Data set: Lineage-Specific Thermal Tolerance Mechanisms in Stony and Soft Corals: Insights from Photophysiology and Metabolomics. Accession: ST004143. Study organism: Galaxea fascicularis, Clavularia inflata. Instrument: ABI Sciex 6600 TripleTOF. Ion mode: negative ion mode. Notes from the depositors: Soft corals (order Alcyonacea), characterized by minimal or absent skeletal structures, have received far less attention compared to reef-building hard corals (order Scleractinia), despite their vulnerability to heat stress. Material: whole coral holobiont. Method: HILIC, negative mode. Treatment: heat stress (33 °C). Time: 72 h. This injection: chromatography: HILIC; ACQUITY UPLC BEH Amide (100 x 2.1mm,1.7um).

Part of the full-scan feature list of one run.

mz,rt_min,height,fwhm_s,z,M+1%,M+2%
945.661,3.19,2.2e4,3,1,52,-
538.646,3.19,2.2e4,4,1,31,-
921.496,3.19,1.8e4,5,1,58,-
523.348,3.19,1.3e4,4,-,-,-
876.606,3.19,1.1e4,3,-,-,-
552.363,3.19,9.8e3,2,-,-,-
377.244,3.19,9.6e3,4,-,-,-
1179.702,3.19,8.1e3,2,1,63,-
1019.755,3.19,7.0e3,2,1,63,-
780.345,3.19,6.0e3,6,1,44,-
881.462,3.19,5.8e3,5,1,40,-
1088.524,3.19,5.6e3,4,1,72,-
1007.691,3.19,4.4e3,2,-,-,-
997.669,3.19,4.2e3,4,-,-,-
232.108,3.19,4.2e3,2,-,-,-
534.254,3.19,4.0e3,3,-,-,-
477.257,3.19,3.9e3,4,-,-,-
210.043,3.19,3.4e3,3,-,-,-
430.089,3.19,3.2e3,3,-,-,-
658.336,3.19,3.0e3,6,-,-,-
631.310,3.19,2.7e3,5,-,-,-
579.259,3.19,2.4e3,6,-,-,-
208.118,3.19,2.0e3,3,-,-,-
126.056,3.19,1.8e3,4,-,-,-
919.648,3.20,1.5e4,4,1,49,10
1055.730,3.20,1.4e4,5,1,49,48
464.846,3.20,7.4e3,4,1,32,-
764.372,3.20,5.1e3,4,1,48,-
624.418,3.20,4.8e3,2,-,-,-
422.192,3.20,4.8e3,4,-,-,-
344.217,3.20,4.7e3,6,-,-,-
161.045,3.20,4.7e3,37,-,-,-
292.048,3.20,4.6e3,4,-,-,-
1082.753,3.20,4.4e3,4,1,69,-
300.038,3.20,4.1e3,4,-,-,-
408.162,3.20,2.7e3,4,-,-,-
221.065,3.20,2.2e3,35,-,-,-
476.271,3.20,2.2e3,11,-,-,-
129.019,3.20,2.1e3,11,-,-,-
538.347,3.21,3.1e4,4,1,28,-
452.276,3.21,2.9e4,4,1,24,12
148.007,3.21,2.1e4,4,-,-,-
159.092,3.21,1.7e4,4,-,-,-
551.303,3.21,4.1e3,4,-,-,-
364.186,3.21,3.6e3,4,1,31,-
424.151,3.21,2.7e3,3,-,-,-
564.294,3.21,2.5e3,3,-,-,-
300.189,3.21,2.3e3,2,-,-,-
500.307,3.21,1.8e3,3,-,-,-
608.337,3.22,2.1e4,4,1,34,27
548.321,3.22,2.0e4,4,1,27,-
624.314,3.22,1.9e4,4,1,18,-
933.661,3.22,1.2e4,3,1,39,-
143.071,3.22,1.2e4,4,-,-,-
429.269,3.22,1.1e4,5,1,16,-
461.241,3.22,9.8e3,6,1,27,-
931.642,3.22,6.6e3,2,-,-,-
463.252,3.22,5.4e3,7,-,-,-
484.313,3.22,5.3e3,6,1,25,-
706.307,3.22,4.8e3,2,-,-,-
469.099,3.22,2.6e3,10,-,-,-
261.027,3.22,2.6e3,4,-,-,-
159.028,3.22,2.5e3,8,-,-,-
559.247,3.22,2.1e3,3,-,-,-
462.839,3.22,2.0e3,3,-,-,-
506.282,3.22,1.8e3,6,-,-,-
622.299,3.23,9.9e3,3,-,-,-
606.322,3.23,7.7e3,4,1,42,-
546.305,3.23,7.3e3,4,1,31,-
905.631,3.23,6.9e3,3,-,-,-
413.239,3.23,5.6e3,3,-,-,-
1018.496,3.23,5.5e3,4,1,61,-
684.426,3.23,4.7e3,3,-,-,-
955.500,3.23,4.4e3,6,1,42,-
514.321,3.23,3.7e3,6,-,-,-
618.345,3.23,3.6e3,5,-,-,-
991.475,3.23,3.5e3,4,1,55,-
406.163,3.23,2.7e3,2,-,-,-
242.050,3.23,2.4e3,6,-,-,-
462.295,3.24,6.1e3,4,-,-,-
690.438,3.24,5.8e3,3,1,40,-
450.258,3.24,5.5e3,3,-,-,-
671.509,3.24,4.8e3,4,-,-,-
903.619,3.24,2.9e3,3,-,-,-
512.332,3.26,2.0e4,4,1,25,-
652.366,3.26,1.5e4,4,1,33,-
596.284,3.27,2.9e4,4,1,31,11
520.290,3.27,2.7e4,3,1,32,15
580.306,3.27,2.1e4,4,1,42,23
877.602,3.27,1.1e4,3,1,46,-
433.242,3.27,8.4e3,5,1,25,-
678.276,3.27,8.0e3,4,1,36,-
536.263,3.27,6.3e3,4,1,24,-
226.995,3.27,4.4e3,11,-,-,-
308.148,3.27,4.3e3,3,-,-,-
662.301,3.27,4.2e3,4,-,-,-
436.906,3.27,4.1e3,4,1,27,-
663.304,3.27,3.0e3,3,-,-,-
496.240,3.27,3.0e3,4,-,-,-
694.252,3.27,2.3e3,3,-,-,-
460.278,3.27,2.3e3,4,-,-,-
523.277,3.27,2.1e3,4,-,-,-
266.150,3.27,2.0e3,29,-,-,-
174.042,3.27,1.9e3,18,-,-,-
147.029,3.28,7.2e3,8,-,-,-
254.015,3.28,1.8e3,22,-,-,-
244.027,3.30,4.2e3,3,-,-,-
200.038,3.30,4.0e3,3,-,-,-
311.035,3.30,1.9e3,3,-,-,-
226.082,3.31,7.9e3,6,1,11,-
309.100,3.31,4.7e3,2,-,-,-
598.394,3.31,2.5e3,6,-,-,-
387.006,3.31,1.8e3,7,-,-,-
785.391,3.33,1.4e4,4,1,39,13
725.372,3.33,9.9e3,8,1,42,12
761.352,3.34,1.8e3,5,-,-,-
378.997,3.34,1.8e3,8,-,-,-
610.331,3.34,1.7e3,3,-,-,-
523.146,3.35,1.7e4,9,1,26,10
318.996,3.35,3.6e3,37,-,-,-
261.027,3.35,3.4e3,3,-,-,-
299.004,3.35,2.7e3,49,-,-,-
229.019,3.35,2.6e3,9,-,-,-
305.017,3.35,2.2e3,10,-,-,-
176.971,3.35,2.0e3,33,-,-,-
236.991,3.36,1.0e4,49,-,-,-
238.990,3.36,2.4e3,31,-,-,-
252.969,3.36,1.7e3,5,-,-,-
229.180,3.37,5.7e3,4,-,-,-
245.077,3.37,3.4e3,3,-,-,-
180.032,3.38,2.7e3,5,-,-,-
378.992,3.38,1.8e3,3,-,-,-
280.013,3.39,7.4e3,3,1,11,-
422.023,3.39,2.5e3,3,-,-,-
122.024,3.40,3.2e4,3,1,7,-
78.035,3.40,9.3e3,4,-,-,-
264.035,3.40,7.6e3,3,1,23,-
677.368,3.40,6.6e3,4,-,-,-
204.027,3.40,4.5e3,18,1,18,-
302.086,3.40,2.4e3,3,-,-,-
972.619,3.41,8.4e3,4,1,59,20
354.031,3.41,7.5e3,4,1,12,11
796.373,3.41,5.8e3,4,1,35,14
248.015,3.41,4.2e3,9,-,-,-
745.361,3.41,3.8e3,4,1,37,-
231.017,3.41,3.0e3,3,-,-,-
740.365,3.41,2.1e3,5,-,-,-
168.032,3.41,2.1e3,3,-,-,-
713.390,3.42,1.7e4,4,1,60,-
653.370,3.42,1.4e4,4,1,30,6
399.259,3.42,1.3e4,4,1,18,-
716.364,3.42,4.8e3,4,1,40,11
975.592,3.42,3.6e3,3,1,54,-
685.339,3.42,2.8e3,4,1,36,97
948.575,3.42,2.3e3,3,-,-,-
689.343,3.42,2.3e3,4,1,49,32
108.020,3.43,5.3e3,6,-,-,-
665.358,3.43,5.3e3,4,1,51,-
728.354,3.43,3.6e3,4,1,35,-
825.371,3.43,3.0e3,3,1,29,-
759.377,3.44,1.9e4,4,1,42,14
711.373,3.44,1.8e4,4,1,36,-
755.332,3.44,1.3e4,4,1,49,-
672.407,3.44,1.3e4,4,-,-,-
229.082,3.44,7.7e3,3,-,-,-
762.352,3.44,6.7e3,4,1,34,14
815.360,3.44,5.5e3,4,1,50,19
831.329,3.44,5.4e3,4,1,42,15
707.303,3.44,5.0e3,4,1,31,-
771.308,3.44,3.9e3,4,1,44,16
719.344,3.44,3.8e3,4,-,-,-
267.072,3.44,3.7e3,8,1,17,-
720.344,3.44,3.1e3,4,1,36,15
417.180,3.44,2.1e3,6,-,-,-
891.350,3.44,2.0e3,4,1,43,-
695.313,3.44,1.8e3,8,1,42,-
699.356,3.46,1.4e4,4,1,39,-
651.356,3.46,1.3e4,4,1,52,-
216.033,3.46,8.3e3,3,-,-,-
715.356,3.46,2.5e3,4,-,-,-
237.992,3.47,2.4e3,36,-,-,-
649.337,3.48,6.8e3,7,1,30,-
241.082,3.48,3.7e3,3,-,-,-
584.388,3.49,1.7e3,4,-,-,-
685.354,3.50,6.3e3,4,1,20,-
625.339,3.50,4.2e3,4,-,-,-
191.055,3.50,3.6e3,3,-,-,-
459.012,3.50,2.2e3,33,-,-,-
707.344,3.51,2.8e4,4,1,41,-
647.325,3.51,2.4e4,4,1,30,-
343.035,3.51,1.8e4,50,1,38,36
218.005,3.51,1.7e4,51,-,-,-
514.321,3.51,9.8e3,4,1,25,-
219.004,3.51,6.1e3,49,-,-,-
683.302,3.51,2.9e3,3,1,23,44
753.317,3.51,2.1e3,7,1,73,-
220.995,3.52,6.8e3,50,-,-,-
729.308,3.52,2.3e3,4,1,28,-
203.023,3.53,3.1e4,57,-,-,-
485.258,3.53,6.6e3,5,1,25,-
666.306,3.53,5.3e3,4,1,40,-
517.000,3.53,3.3e3,34,-,-,-
484.303,3.53,3.2e3,3,-,-,-
645.308,3.53,3.1e3,4,1,26,-
394.160,3.54,1.3e4,5,1,21,-
196.028,3.54,8.8e3,3,-,-,-
360.015,3.54,8.7e3,48,-,-,-
303.023,3.54,3.7e3,48,-,-,-
676.422,3.54,3.5e3,4,1,34,-
705.328,3.54,3.0e3,5,1,42,-
157.035,3.55,4.4e3,49,-,-,-
709.357,3.56,4.8e3,2,-,-,-
501.022,3.56,3.1e3,35,-,-,-
556.356,3.56,2.6e3,3,-,-,-
730.411,3.56,2.0e3,4,1,38,-
441.014,3.56,1.7e3,33,1,33,-
374.990,3.57,1.9e4,48,1,13,7
280.048,3.57,1.1e4,3,1,11,-
301.025,3.57,1.1e4,48,-,-,-
361.012,3.57,7.0e3,48,-,-,-
318.004,3.57,2.3e3,32,-,-,-
378.995,3.57,1.9e3,9,1,30,-
1089.581,3.57,1.9e3,3,1,46,-
283.027,3.58,3.6e3,48,-,-,-
301.091,3.58,2.0e3,9,-,-,-
790.520,3.59,2.4e3,4,-,-,-
182.048,3.60,4.7e3,5,-,-,-
474.989,3.60,1.9e3,30,-,-,-
776.504,3.61,3.2e4,4,1,46,19
202.988,3.63,2.6e3,4,-,-,-
550.193,3.63,2.2e3,5,1,26,-
187.009,3.64,3.9e3,4,-,-,-
345.000,3.64,2.7e3,3,-,-,-
150.042,3.65,4.3e3,5,-,-,-
312.075,3.65,3.1e3,4,1,17,-
129.019,3.66,1.4e4,3,-,-,-
174.016,3.66,6.0e3,3,1,7,-
293.012,3.66,2.8e3,3,-,-,-
119.016,3.66,2.0e3,23,-,-,-
415.254,3.66,1.7e3,7,-,-,-
99.008,3.66,1.7e3,4,-,-,-
136.076,3.67,9.7e3,4,1,8,-
76.970,3.67,4.1e3,20,-,-,-
337.904,3.67,2.3e3,9,-,-,-
565.322,3.68,4.4e3,4,1,35,-
302.026,3.68,3.8e3,48,-,-,-
300.192,3.68,2.1e3,5,-,-,-
654.286,3.68,1.9e3,4,1,63,-
179.081,3.69,1.9e3,4,-,-,-
557.327,3.70,2.4e4,4,1,29,5
705.329,3.70,3.7e3,3,1,33,23
371.228,3.70,1.9e3,9,-,-,-
687.319,3.71,4.1e3,4,1,36,-
1179.622,3.73,3.1e3,5,1,66,-
1119.603,3.73,1.9e3,4,-,-,-
643.285,3.74,2.8e4,3,1,33,25
280.048,3.74,1.1e4,4,1,9,-
261.123,3.74,2.4e3,4,1,13,-
318.993,3.75,2.8e3,5,-,-,-
229.130,3.75,1.8e3,3,-,-,-
599.317,3.77,5.9e3,4,1,36,-
216.033,3.77,4.1e3,8,-,-,-
261.027,3.78,3.9e3,4,-,-,-
1073.624,3.78,2.2e3,4,1,44,-
550.310,3.79,5.4e3,5,1,25,-
568.263,3.79,4.3e3,5,1,29,-
552.325,3.79,4.2e3,5,1,42,-
1131.624,3.79,4.1e3,3,1,69,-
1071.603,3.79,3.0e3,3,1,61,68
1137.669,3.79,2.8e3,3,1,52,-
1077.650,3.79,2.4e3,3,-,-,-
1139.686,3.79,1.8e3,3,-,-,-
231.060,3.80,2.6e3,4,1,18,-
570.278,3.80,2.5e3,4,-,-,-
1109.638,3.81,8.1e3,4,1,49,-
229.050,3.81,3.4e3,6,-,-,-
702.207,3.81,1.8e3,3,1,42,34
1111.656,3.82,3.1e4,4,1,57,25
166.053,3.82,1.7e4,6,1,8,3
228.063,3.82,1.4e4,6,-,-,-
1049.618,3.82,9.0e3,3,1,59,-
303.064,3.82,7.7e3,6,-,-,-
196.061,3.82,7.7e3,4,1,9,-
141.016,3.82,7.6e3,49,-,-,-
159.014,3.82,7.4e3,65,-,-,-
106.980,3.82,6.9e3,6,-,-,-
560.195,3.82,6.6e3,4,1,14,-
258.061,3.82,6.3e3,4,-,-,-
562.175,3.82,6.2e3,4,1,23,16
264.969,3.82,6.1e3,6,-,-,-
147.029,3.82,5.0e3,6,-,-,-
368.085,3.82,4.8e3,5,1,29,21
729.239,3.82,4.7e3,4,1,29,16
257.060,3.82,4.5e3,6,-,-,-
606.283,3.82,3.9e3,5,1,41,20
265.048,3.82,3.8e3,3,-,-,-
79.957,3.82,3.8e3,5,-,-,-
274.041,3.82,3.7e3,6,1,12,-
622.264,3.82,3.6e3,3,1,27,-
387.222,3.82,3.5e3,4,1,15,-
395.108,3.82,3.4e3,3,-,-,-
393.134,3.82,3.2e3,4,-,-,-
1081.789,3.82,3.2e3,3,1,60,-
727.256,3.82,2.8e3,4,-,-,-
242.077,3.82,2.4e3,6,-,-,-
447.222,3.82,2.3e3,6,1,43,-
470.294,3.82,2.1e3,4,-,-,-
246.043,3.82,2.1e3,8,-,-,-
621.269,3.82,1.9e3,6,-,-,-
571.283,3.82,1.8e3,4,-,-,-
357.212,3.82,1.8e3,5,-,-,-
256.085,3.83,3.1e4,6,1,14,6
182.048,3.83,2.3e4,6,1,7,5
431.228,3.83,1.2e4,4,1,24,-
619.309,3.83,9.8e3,4,1,26,-
234.043,3.83,7.8e3,8,1,12,5
627.346,3.83,7.4e3,2,-,-,-
136.991,3.83,4.3e3,6,-,-,-
601.351,3.83,3.6e3,3,1,28,-
689.336,3.83,3.4e3,6,1,28,-
304.056,3.83,2.9e3,3,1,19,-
259.059,3.83,2.5e3,6,-,-,-
621.276,3.83,2.3e3,6,-,-,-
413.103,3.83,2.3e3,6,-,-,-
691.354,3.83,2.0e3,4,-,-,-
546.275,3.83,1.8e3,5,1,41,-
522.280,3.85,2.4e4,4,1,24,-
227.139,3.85,2.1e3,6,-,-,-
338.076,3.85,1.7e3,6,-,-,-
643.285,3.86,3.3e4,4,1,34,21
1085.639,3.86,2.6e4,3,1,61,19
1025.620,3.86,1.9e4,4,1,48,16
1083.625,3.86,1.4e4,2,1,62,-
1023.604,3.86,9.3e3,4,1,58,-
158.118,3.86,2.8e3,4,-,-,-
101.061,3.86,1.7e3,4,-,-,-
200.165,3.87,3.0e3,3,-,-,-
510.317,3.88,8.3e3,4,1,26,6
61.989,3.89,2.8e4,67,-,-,-
508.300,3.89,9.9e3,4,1,23,-
997.584,3.89,2.7e3,2,-,-,-
1057.611,3.89,2.3e3,2,-,-,-
681.308,3.90,3.9e3,3,1,36,-
548.295,3.91,1.7e4,3,1,28,-
597.301,3.91,1.5e4,3,-,-,-
757.305,3.91,1.8e3,2,-,-,-
219.174,3.93,4.0e3,80,-,-,-
828.478,3.93,3.6e3,4,1,38,-
482.285,3.94,3.0e3,4,1,26,-
290.969,3.94,1.9e3,9,-,-,-
989.670,3.95,4.7e3,3,1,58,-
571.285,3.96,8.3e3,3,-,-,-
705.329,3.98,6.0e3,7,1,33,-
332.980,3.98,5.2e3,45,1,9,-
711.435,3.98,1.7e3,4,1,40,-
317.002,3.99,9.5e3,48,-,-,-
401.238,3.99,8.2e3,4,1,18,-
274.992,3.99,2.8e3,11,1,16,-
712.326,4.01,2.0e3,4,-,-,-
333.048,4.02,9.8e3,3,-,-,-
268.996,4.02,8.9e3,3,-,-,-
560.872,4.03,1.9e3,9,-,-,-
132.981,4.03,1.7e3,28,-,-,-
116.930,4.04,6.4e3,28,-,-,-
194.905,4.04,3.6e3,6,-,-,-
114.936,4.04,3.4e3,67,-,-,-
639.168,4.04,2.4e3,3,1,59,-
248.187,4.04,1.9e3,70,-,-,-
699.190,4.05,3.4e3,5,1,55,-
202.053,4.05,2.3e3,7,-,-,-
594.359,4.06,4.6e3,5,-,-,-
337.904,4.06,3.7e3,8,-,-,-
657.353,4.06,1.7e3,2,1,28,-
283.077,4.09,2.2e4,6,1,8,-
220.082,4.09,4.6e3,7,-,-,-
256.058,4.10,1.1e4,6,1,6,30
286.177,4.10,3.3e3,4,-,-,-
431.228,4.13,3.7e3,4,1,24,-
1097.786,4.14,2.3e3,3,1,62,-
552.263,4.17,2.0e3,4,1,30,-
222.098,4.17,1.8e3,7,-,-,-
236.991,4.20,9.5e3,14,-,-,-
282.083,4.21,2.8e3,7,-,-,-
284.171,4.22,1.5e4,4,1,14,-
713.301,4.22,3.7e3,4,1,27,-
344.192,4.22,3.6e3,4,1,16,-
711.288,4.24,3.0e3,2,1,30,-
299.004,4.24,2.6e3,11,-,-,-
333.047,4.25,2.4e3,6,-,-,-
301.025,4.26,9.8e3,11,-,-,-
517.000,4.26,3.6e3,11,1,28,25
375.993,4.26,2.6e3,11,-,-,-
459.011,4.26,2.0e3,9,1,40,57
237.992,4.26,1.9e3,14,-,-,-
156.982,4.26,1.9e3,14,-,-,-
266.150,4.26,1.8e3,16,-,-,-
378.994,4.26,1.8e3,11,1,31,-
238.990,4.26,1.7e3,14,-,-,-
322.060,4.27,2.8e3,8,-,-,-
501.023,4.27,2.7e3,11,1,43,45
